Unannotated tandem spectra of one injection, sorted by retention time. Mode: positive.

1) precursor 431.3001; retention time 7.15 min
data = {429.338: 999, 431.301: 439, 428.291: 269, 428.793: 245, 271.217: 72, 251.088: 55, 277.108: 46, 289.229: 44}

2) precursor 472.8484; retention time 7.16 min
data = {133.091: 999, 89.063: 855, 177.120: 470, 277.107: 306, 251.092: 286, 450.303: 201, 144.083: 193, 85.104: 188, 333.202: 187, 450.807: 178}

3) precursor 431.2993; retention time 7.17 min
data = {429.337: 999, 431.298: 721, 428.291: 438, 428.792: 340, 271.217: 165, 251.091: 78, 161.140: 62, 277.107: 52, 406.273: 43}

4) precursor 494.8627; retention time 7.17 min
data = {133.091: 999, 89.063: 706, 155.016: 404, 177.120: 340, 144.083: 246, 492.319: 203, 472.320: 183, 375.214: 183, 479.385: 171, 251.092: 170}

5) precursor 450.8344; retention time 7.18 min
data = {89.064: 999, 133.092: 915, 251.089: 648, 277.106: 520, 428.290: 366, 233.076: 347, 333.204: 331, 177.120: 304, 207.063: 288, 144.083: 263}

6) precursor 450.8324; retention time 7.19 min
data = {89.063: 999, 251.090: 964, 133.090: 896, 277.106: 739, 177.119: 566, 207.063: 559, 428.286: 548, 233.080: 508, 85.104: 372, 333.202: 362}

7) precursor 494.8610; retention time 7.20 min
data = {133.091: 999, 89.063: 918, 177.118: 583, 492.318: 438, 155.016: 414, 333.201: 391, 144.081: 313, 277.106: 285, 251.090: 218, 85.104: 212}

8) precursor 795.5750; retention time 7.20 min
data = {795.576: 999, 793.560: 8, 133.091: 5}

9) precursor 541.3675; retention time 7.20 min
data = {541.368: 999, 538.359: 82, 538.862: 58, 133.090: 41, 539.364: 29, 89.063: 26, 177.118: 21, 144.082: 18, 333.201: 11, 221.147: 10}

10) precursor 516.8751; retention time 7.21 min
data = {133.091: 999, 514.334: 955, 177.118: 662, 89.063: 657, 514.833: 475, 144.083: 419, 515.341: 408, 515.371: 332, 333.201: 311, 221.148: 226}

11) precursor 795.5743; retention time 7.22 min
data = {795.574: 999, 133.090: 6}

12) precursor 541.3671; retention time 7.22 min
data = {541.367: 999, 538.358: 88, 538.859: 69, 133.091: 35, 89.063: 26, 539.358: 26, 177.120: 24, 144.082: 22, 333.196: 12, 166.095: 11}

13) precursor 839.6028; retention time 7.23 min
data = {839.603: 999, 837.586: 19, 133.089: 9}

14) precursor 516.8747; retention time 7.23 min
data = {133.090: 999, 514.333: 823, 89.062: 804, 177.119: 513, 514.835: 453, 515.344: 434, 333.203: 365, 144.083: 276, 166.097: 266, 71.089: 241}

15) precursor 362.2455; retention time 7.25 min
data = {362.246: 999, 277.107: 207, 251.090: 179, 207.061: 167, 233.078: 107, 340.234: 104, 321.135: 67, 183.085: 63, 163.033: 59, 189.050: 51}

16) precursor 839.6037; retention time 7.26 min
data = {839.603: 999, 837.587: 29, 133.090: 8, 836.654: 6}

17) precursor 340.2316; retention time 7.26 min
data = {340.233: 999, 251.089: 291, 207.061: 260, 277.105: 239, 233.080: 190, 318.217: 145, 163.034: 120, 321.135: 108, 205.101: 101, 161.071: 88}

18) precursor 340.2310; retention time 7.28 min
data = {340.232: 999, 251.088: 279, 277.106: 182, 207.061: 169, 233.077: 142, 318.218: 141, 321.135: 89, 161.070: 88, 183.087: 81, 163.034: 73}

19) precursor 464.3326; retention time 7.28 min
data = {165.097: 999, 89.062: 834, 133.091: 768, 177.117: 325, 333.201: 247, 85.103: 230, 439.280: 228, 251.088: 216, 433.208: 206, 289.173: 177}

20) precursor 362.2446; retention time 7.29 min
data = {362.246: 999, 207.061: 186, 277.106: 163, 251.090: 148, 233.079: 146, 340.231: 86, 321.135: 83, 161.071: 76, 163.034: 64, 189.050: 52}

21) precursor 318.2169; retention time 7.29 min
data = {318.217: 999, 251.089: 383, 207.061: 322, 277.105: 290, 233.078: 243, 161.070: 167, 163.034: 138, 181.045: 135, 189.049: 134, 296.206: 126}

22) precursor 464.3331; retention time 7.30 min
data = {165.097: 999, 89.063: 978, 133.090: 844, 333.199: 286, 177.118: 270, 439.280: 242, 251.088: 222, 85.105: 214, 207.063: 176, 283.186: 146}

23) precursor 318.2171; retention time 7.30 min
data = {318.217: 999, 251.089: 424, 207.061: 340, 277.105: 283, 233.077: 232, 161.070: 164, 163.033: 162, 227.113: 150, 149.065: 123, 189.049: 121}

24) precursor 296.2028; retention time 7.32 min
data = {296.204: 999, 251.089: 513, 207.060: 450, 277.106: 440, 233.078: 328, 161.070: 256, 183.085: 237, 163.034: 232, 181.043: 220, 205.097: 204}

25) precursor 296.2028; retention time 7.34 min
data = {296.203: 999, 251.090: 593, 207.061: 446, 233.077: 331, 161.071: 284, 277.106: 271, 163.032: 267, 189.049: 225, 181.046: 199, 183.084: 186}

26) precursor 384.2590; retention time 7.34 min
data = {384.259: 999, 251.089: 158, 277.105: 153, 362.244: 113, 207.061: 100, 233.078: 88, 355.229: 66, 373.238: 64, 321.134: 64, 189.050: 51}

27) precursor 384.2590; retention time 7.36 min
data = {384.260: 999, 251.089: 170, 277.105: 151, 207.061: 150, 362.246: 141, 355.228: 141, 233.077: 96, 321.130: 63, 181.046: 60, 373.239: 58}

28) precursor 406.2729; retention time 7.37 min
data = {406.273: 999, 251.089: 136, 277.108: 106, 384.259: 103, 207.061: 94, 384.762: 65, 233.077: 59, 321.134: 46, 365.162: 36, 163.033: 28}

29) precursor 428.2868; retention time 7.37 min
data = {428.287: 999, 406.271: 101, 251.087: 96, 277.106: 82, 207.059: 66, 233.078: 63, 406.775: 62, 89.062: 59, 133.091: 47, 356.231: 47}

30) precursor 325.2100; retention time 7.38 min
data = {325.209: 999, 269.143: 105, 251.089: 59, 233.073: 54, 98.980: 47, 215.031: 42, 197.026: 39}

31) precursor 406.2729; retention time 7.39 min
data = {406.273: 999, 251.090: 124, 384.261: 116, 277.104: 102, 233.079: 89, 207.060: 71, 384.764: 47, 321.132: 37, 163.032: 35, 303.122: 30}

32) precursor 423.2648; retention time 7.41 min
data = {180.996: 999, 153.000: 409, 162.984: 314, 199.007: 134, 134.988: 114, 237.060: 51, 181.999: 46}

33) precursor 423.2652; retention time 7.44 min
data = {180.996: 999, 153.000: 457, 162.984: 319, 199.007: 146, 134.988: 105, 181.999: 52, 237.059: 41}

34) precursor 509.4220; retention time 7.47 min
data = {296.202: 999, 441.172: 998, 89.063: 772, 367.095: 729, 133.089: 700, 507.325: 501, 385.104: 386, 341.117: 339, 296.705: 296, 369.185: 284}

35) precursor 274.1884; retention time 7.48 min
data = {228.986: 999, 210.975: 673, 192.963: 415, 257.054: 297, 274.189: 246, 226.971: 219, 251.088: 217, 207.061: 214, 161.070: 182, 267.037: 181}

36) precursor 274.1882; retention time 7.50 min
data = {228.985: 999, 207.061: 748, 210.974: 747, 274.189: 574, 251.089: 566, 183.085: 540, 192.964: 508, 161.070: 503, 257.053: 412, 163.033: 371}

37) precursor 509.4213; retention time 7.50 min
data = {133.090: 999, 89.062: 891, 507.326: 586, 296.203: 489, 441.169: 362, 367.092: 297, 177.117: 270, 85.103: 213, 385.112: 142, 460.319: 138}

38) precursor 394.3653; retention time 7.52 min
data = {89.062: 999, 133.090: 849, 195.128: 756, 85.104: 430, 377.336: 220, 391.766: 215, 151.101: 207, 71.089: 201, 251.090: 149, 177.115: 130}

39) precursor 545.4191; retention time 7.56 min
data = {545.419: 999, 543.403: 20, 487.378: 14, 503.340: 12, 543.350: 7}

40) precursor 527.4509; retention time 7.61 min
data = {525.368: 999, 525.870: 572, 133.089: 326, 89.062: 222, 177.117: 124, 327.212: 109, 183.215: 45, 509.422: 45}

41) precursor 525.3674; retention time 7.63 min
data = {525.368: 999, 133.090: 252, 89.062: 170, 177.117: 110, 327.211: 86, 85.104: 31, 522.863: 28, 183.215: 28, 509.419: 27, 522.358: 25}

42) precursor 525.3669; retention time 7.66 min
data = {525.368: 999, 133.089: 140, 89.062: 77, 177.116: 54, 327.212: 34, 509.419: 26, 523.348: 21, 522.357: 20, 221.143: 16, 183.215: 15}

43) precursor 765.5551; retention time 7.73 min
data = {765.556: 999, 762.504: 9, 763.534: 8, 763.493: 7}

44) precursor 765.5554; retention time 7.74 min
data = {765.556: 999, 763.539: 9}

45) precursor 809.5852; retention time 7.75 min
data = {809.583: 999, 807.558: 10, 806.576: 9, 552.548: 6, 165.093: 6, 133.092: 5}

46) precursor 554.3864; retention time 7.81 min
data = {554.388: 999, 551.882: 15, 552.375: 14, 551.383: 12, 89.062: 11, 203.119: 8, 331.221: 7, 505.349: 7, 177.118: 7, 552.298: 6}

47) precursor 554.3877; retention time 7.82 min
data = {554.388: 999, 551.378: 16, 551.878: 14, 175.136: 9, 133.089: 8, 389.264: 7, 551.300: 7, 313.215: 6, 523.357: 6, 89.060: 6}

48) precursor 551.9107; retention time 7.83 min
data = {548.872: 999, 549.375: 702, 548.371: 445, 117.093: 319, 549.869: 271, 175.138: 193, 548.422: 180, 133.088: 152, 550.375: 147, 331.222: 136}

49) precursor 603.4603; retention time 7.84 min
data = {603.458: 999, 601.391: 47, 365.147: 31, 578.353: 18, 600.422: 18, 567.291: 17}

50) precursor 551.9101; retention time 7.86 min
data = {549.386: 999, 548.875: 523, 117.094: 458, 175.136: 428, 550.389: 388, 389.262: 312, 548.369: 243, 371.253: 198, 313.205: 190, 255.160: 180}

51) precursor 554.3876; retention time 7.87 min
data = {554.388: 999, 551.384: 17, 551.882: 12, 117.094: 9, 175.139: 9, 552.381: 8}

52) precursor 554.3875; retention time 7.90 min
data = {554.388: 999, 551.382: 19, 551.882: 15, 389.263: 10, 447.306: 8, 175.137: 7, 505.354: 6, 117.095: 6, 313.207: 6, 552.380: 5}

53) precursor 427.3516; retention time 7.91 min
data = {427.352: 999, 424.500: 73, 425.229: 38, 220.942: 38, 360.864: 34, 425.503: 26, 342.845: 26}

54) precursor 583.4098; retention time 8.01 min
data = {583.408: 999, 89.064: 60, 133.089: 56, 371.241: 45, 581.396: 44, 558.029: 44, 567.447: 25, 580.901: 21, 452.842: 21, 580.391: 21}

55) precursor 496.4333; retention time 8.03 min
data = {493.342: 999, 494.341: 649, 494.582: 320, 441.221: 314, 283.179: 120, 89.062: 115, 439.204: 113, 133.090: 106, 442.217: 88}

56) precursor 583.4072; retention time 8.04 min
data = {583.409: 999, 580.392: 15, 581.377: 15, 89.061: 15, 133.090: 15, 580.900: 13, 558.032: 12, 447.307: 11, 519.275: 10, 267.162: 10}

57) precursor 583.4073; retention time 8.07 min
data = {583.409: 999, 117.095: 9, 580.400: 9, 580.899: 9, 89.061: 8, 581.383: 6}

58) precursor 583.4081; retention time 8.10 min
data = {583.408: 999, 580.398: 13, 117.094: 11, 580.897: 8, 175.137: 7, 581.403: 7, 389.260: 6}

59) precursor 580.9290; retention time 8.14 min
data = {117.094: 999, 175.136: 915, 505.344: 461, 447.304: 416, 331.219: 413, 563.389: 395, 429.300: 305, 533.335: 295, 186.126: 274, 448.313: 264}

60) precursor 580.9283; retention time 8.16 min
data = {263.001: 999, 117.093: 481, 180.993: 480, 235.005: 393, 505.343: 282, 447.301: 255, 331.213: 238, 313.202: 220, 244.987: 216, 389.259: 216}

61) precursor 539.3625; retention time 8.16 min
data = {539.363: 999, 497.292: 129, 516.360: 80, 537.340: 63, 516.857: 56, 517.358: 41, 498.298: 39}

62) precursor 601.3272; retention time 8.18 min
data = {601.326: 999, 315.104: 408, 545.261: 183, 259.041: 173, 527.251: 157, 471.189: 128, 179.072: 123, 499.258: 112, 316.108: 78, 528.254: 71}

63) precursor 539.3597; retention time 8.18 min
data = {539.362: 999, 497.287: 143, 516.865: 130, 516.357: 90, 441.222: 49, 536.339: 44, 537.336: 44}

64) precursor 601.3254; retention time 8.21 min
data = {601.326: 999, 315.104: 395, 545.262: 185, 259.040: 172, 527.252: 166, 179.071: 148, 499.256: 114, 471.185: 108, 501.268: 53, 316.108: 51}

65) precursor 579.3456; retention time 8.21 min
data = {263.001: 999, 180.993: 421, 235.005: 355, 244.990: 192, 319.065: 167, 237.058: 113, 219.010: 108, 162.981: 91, 152.998: 83, 216.995: 80}

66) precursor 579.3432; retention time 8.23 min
data = {263.001: 999, 180.995: 353, 235.006: 258, 244.990: 185, 319.066: 128, 264.003: 110, 152.999: 94, 199.005: 85, 576.403: 76, 219.009: 76}

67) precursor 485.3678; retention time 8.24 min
data = {485.370: 999, 483.394: 141, 483.320: 69, 342.896: 59}

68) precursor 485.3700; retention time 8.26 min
data = {485.370: 999, 483.403: 64, 483.368: 57, 482.277: 54}

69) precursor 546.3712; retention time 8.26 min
data = {546.370: 999, 337.111: 235, 101.061: 62, 543.384: 40, 338.121: 35, 233.083: 32, 544.034: 28, 544.419: 24}

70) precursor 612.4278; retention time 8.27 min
data = {612.429: 999, 609.430: 26, 609.356: 13, 609.922: 13, 610.422: 10, 389.246: 8, 117.092: 8, 267.167: 7}

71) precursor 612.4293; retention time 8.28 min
data = {612.431: 999, 609.427: 16, 117.093: 12, 609.922: 11, 610.448: 6, 175.133: 6, 609.373: 6}

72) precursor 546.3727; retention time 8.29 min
data = {546.369: 999, 337.112: 288, 101.061: 41, 543.346: 40, 543.405: 30, 338.117: 28, 544.402: 28}

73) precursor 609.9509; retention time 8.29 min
data = {175.138: 999, 117.094: 956, 233.180: 675, 608.415: 663, 607.432: 636, 157.106: 425, 331.218: 394, 505.347: 383, 81.033: 347, 429.293: 336}

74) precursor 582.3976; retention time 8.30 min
data = {582.398: 999, 532.354: 101, 558.029: 79, 400.856: 58, 532.866: 48, 580.454: 46, 267.158: 45, 330.902: 43}

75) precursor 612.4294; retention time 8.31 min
data = {612.430: 999, 609.421: 13, 117.094: 11, 175.137: 7, 505.350: 6, 389.260: 6}

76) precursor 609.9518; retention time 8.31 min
data = {117.093: 999, 175.137: 643, 447.306: 586, 607.433: 520, 505.344: 416, 313.206: 403, 389.262: 398, 337.112: 311, 487.331: 311, 563.385: 309}

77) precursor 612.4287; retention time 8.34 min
data = {612.430: 999, 117.094: 11, 389.259: 7, 175.137: 6, 609.426: 5}

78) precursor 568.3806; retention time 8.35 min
data = {568.384: 999, 226.955: 94, 545.373: 58, 87.047: 51, 565.388: 42, 545.880: 41, 158.967: 40, 566.402: 36, 505.306: 34}

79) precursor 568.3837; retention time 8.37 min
data = {568.382: 999, 226.957: 78, 545.379: 55, 545.885: 40, 322.872: 30, 565.418: 29, 505.314: 24, 565.846: 24, 158.970: 21, 532.368: 18}

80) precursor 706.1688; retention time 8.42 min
data = {706.169: 999, 365.146: 423, 703.503: 390, 702.501: 352, 184.074: 216, 704.496: 136, 366.147: 123, 226.954: 110, 566.565: 92, 447.303: 90}

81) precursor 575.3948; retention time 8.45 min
data = {575.390: 999, 337.114: 151, 261.117: 122, 101.061: 65, 573.408: 54, 365.142: 47, 540.368: 41, 541.298: 31, 366.152: 29, 572.048: 28}

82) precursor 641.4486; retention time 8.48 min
data = {641.449: 999, 639.405: 23, 325.205: 18, 638.423: 15, 117.094: 14, 283.269: 12, 389.255: 11, 392.860: 10}

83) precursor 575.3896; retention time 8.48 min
data = {575.391: 999, 337.111: 79, 261.115: 77, 365.145: 54, 101.060: 35, 338.120: 23, 572.407: 21, 573.402: 20, 166.095: 17}

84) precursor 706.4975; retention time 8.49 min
data = {706.501: 999, 365.142: 279, 703.503: 179, 184.078: 159, 226.955: 73, 409.275: 46, 563.402: 44, 704.498: 42, 704.806: 41, 621.437: 40}

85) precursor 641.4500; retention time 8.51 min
data = {641.449: 999, 117.093: 13, 505.352: 6, 639.381: 6, 175.135: 5}

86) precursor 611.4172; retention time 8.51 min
data = {611.418: 999, 309.283: 114, 609.395: 100, 561.873: 92, 561.368: 72, 609.363: 49, 608.419: 42, 575.381: 38}

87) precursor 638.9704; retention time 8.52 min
data = {175.137: 999, 117.094: 976, 233.180: 872, 636.582: 862, 621.431: 584, 186.127: 547, 505.349: 537, 637.448: 537, 389.263: 504, 447.298: 485}

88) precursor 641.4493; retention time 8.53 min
data = {641.449: 999, 117.094: 10, 175.136: 6, 639.421: 5}

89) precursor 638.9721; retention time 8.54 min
data = {175.137: 999, 117.093: 836, 389.257: 826, 447.301: 788, 505.342: 764, 233.183: 741, 636.586: 731, 313.207: 622, 157.105: 571, 563.390: 557}

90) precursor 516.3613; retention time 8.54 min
data = {516.358: 999, 513.370: 39}

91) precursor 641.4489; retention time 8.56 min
data = {641.450: 999, 117.093: 7, 447.303: 7, 389.258: 7, 175.136: 6}

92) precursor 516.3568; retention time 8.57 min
data = {516.359: 999, 402.864: 51}

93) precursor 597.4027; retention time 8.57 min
data = {597.404: 999, 574.397: 67, 574.901: 61, 337.118: 20, 594.393: 17, 595.392: 17, 261.136: 15}

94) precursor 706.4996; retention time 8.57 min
data = {706.503: 999, 365.144: 256, 184.076: 120, 641.949: 91, 534.542: 72, 226.958: 68, 704.492: 59, 621.427: 55, 641.446: 55, 703.497: 53}

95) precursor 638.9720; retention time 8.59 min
data = {117.092: 999, 621.433: 807, 175.136: 739, 447.304: 718, 505.344: 641, 389.260: 626, 563.385: 557, 331.216: 529, 313.204: 442, 636.584: 354}

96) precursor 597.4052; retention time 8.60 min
data = {597.405: 999, 574.402: 78, 574.903: 30, 575.408: 28, 87.044: 19, 595.380: 19, 595.875: 14, 545.380: 12}

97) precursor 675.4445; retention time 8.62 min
data = {641.450: 999, 641.952: 784, 365.141: 572, 337.109: 326, 642.450: 298, 649.929: 176, 366.150: 97, 640.443: 75, 649.442: 74, 226.955: 73}

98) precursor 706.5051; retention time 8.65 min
data = {706.503: 999, 365.143: 228, 184.077: 118, 703.465: 64, 438.301: 61, 496.342: 49, 704.484: 49, 157.106: 46, 566.560: 42, 704.631: 42}

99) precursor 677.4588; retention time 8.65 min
data = {677.460: 999, 365.144: 953, 641.451: 760, 641.952: 620, 337.113: 536, 642.454: 244, 366.147: 183, 675.465: 113, 674.455: 83, 338.117: 81}

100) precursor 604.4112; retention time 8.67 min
data = {604.412: 999, 365.141: 101, 101.062: 58, 337.110: 29, 601.443: 25, 601.490: 22}

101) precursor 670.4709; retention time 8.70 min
data = {670.470: 999, 117.093: 20, 667.215: 19, 667.441: 18, 667.088: 13, 175.135: 13, 233.176: 13, 668.458: 12, 667.950: 11, 668.399: 9}

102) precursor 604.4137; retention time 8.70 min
data = {604.412: 999, 365.146: 70, 101.061: 40, 602.537: 19, 602.394: 19}

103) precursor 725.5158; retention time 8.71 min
data = {725.512: 999, 409.273: 51, 706.495: 50, 380.250: 48, 563.387: 47, 723.487: 42, 722.436: 40, 525.361: 39, 706.832: 38, 721.915: 37}

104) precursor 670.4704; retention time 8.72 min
data = {670.472: 999, 175.135: 8, 563.386: 7, 215.148: 6, 117.093: 5}

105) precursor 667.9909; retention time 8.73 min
data = {664.622: 999, 117.093: 467, 665.619: 467, 175.135: 418, 666.465: 399, 447.305: 395, 389.255: 363, 664.489: 341, 622.433: 263, 313.204: 229}

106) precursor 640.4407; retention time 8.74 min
data = {640.441: 999, 637.595: 80, 637.566: 75, 637.430: 74, 458.860: 48, 637.704: 46, 604.901: 44, 638.612: 43, 590.896: 42, 460.820: 41}

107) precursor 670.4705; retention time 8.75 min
data = {670.471: 999, 117.092: 12, 389.261: 10, 175.138: 6, 447.301: 5, 621.431: 5}

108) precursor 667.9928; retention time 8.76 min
data = {117.093: 999, 621.430: 637, 389.259: 586, 447.301: 580, 175.134: 553, 665.630: 544, 664.616: 495, 505.349: 391, 666.462: 375, 157.104: 364}

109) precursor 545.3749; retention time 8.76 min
data = {545.379: 999, 337.114: 155, 338.121: 38, 543.425: 30, 233.085: 25}

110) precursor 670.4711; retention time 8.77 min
data = {670.471: 999, 117.092: 9, 175.135: 8, 447.304: 8, 389.262: 7, 505.342: 5}

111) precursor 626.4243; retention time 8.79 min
data = {626.425: 999, 623.044: 674, 624.044: 176, 603.927: 64, 541.021: 61, 479.002: 38, 603.420: 36, 624.736: 35}

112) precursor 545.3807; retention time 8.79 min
data = {545.379: 999, 337.110: 170, 543.427: 40, 233.082: 39}

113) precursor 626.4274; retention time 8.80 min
data = {626.425: 999, 623.044: 722, 624.046: 178, 541.020: 88, 603.428: 62, 603.930: 62, 622.045: 43, 479.003: 31, 559.031: 29}

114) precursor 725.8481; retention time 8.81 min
data = {725.851: 999, 467.319: 51, 438.804: 50, 723.497: 47, 706.500: 42, 706.166: 37, 380.255: 35, 380.754: 33, 525.861: 32, 554.381: 32}

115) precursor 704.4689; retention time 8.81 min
data = {670.472: 999, 670.970: 704, 671.474: 291, 226.956: 166, 678.456: 105, 365.142: 100, 671.973: 82, 678.955: 56, 186.129: 53, 184.076: 50}

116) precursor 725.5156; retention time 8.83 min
data = {725.514: 999, 723.493: 74, 438.297: 46, 389.254: 46, 496.337: 44, 409.286: 42, 706.165: 42, 467.313: 39, 621.436: 38, 505.344: 37}

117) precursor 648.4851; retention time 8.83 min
data = {337.112: 999, 338.114: 142, 645.496: 63, 646.501: 57, 117.093: 51}

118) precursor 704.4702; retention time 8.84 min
data = {670.471: 999, 670.974: 871, 671.474: 402, 226.956: 223, 671.975: 168, 184.077: 161, 365.142: 142, 678.468: 104, 534.538: 85, 701.525: 73}

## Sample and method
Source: Homo sapiens
Mass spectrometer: impact
Sample: method: C18 RP-UHPLC, positive mode, Bruker Maxis Impact; material: Urine
Study: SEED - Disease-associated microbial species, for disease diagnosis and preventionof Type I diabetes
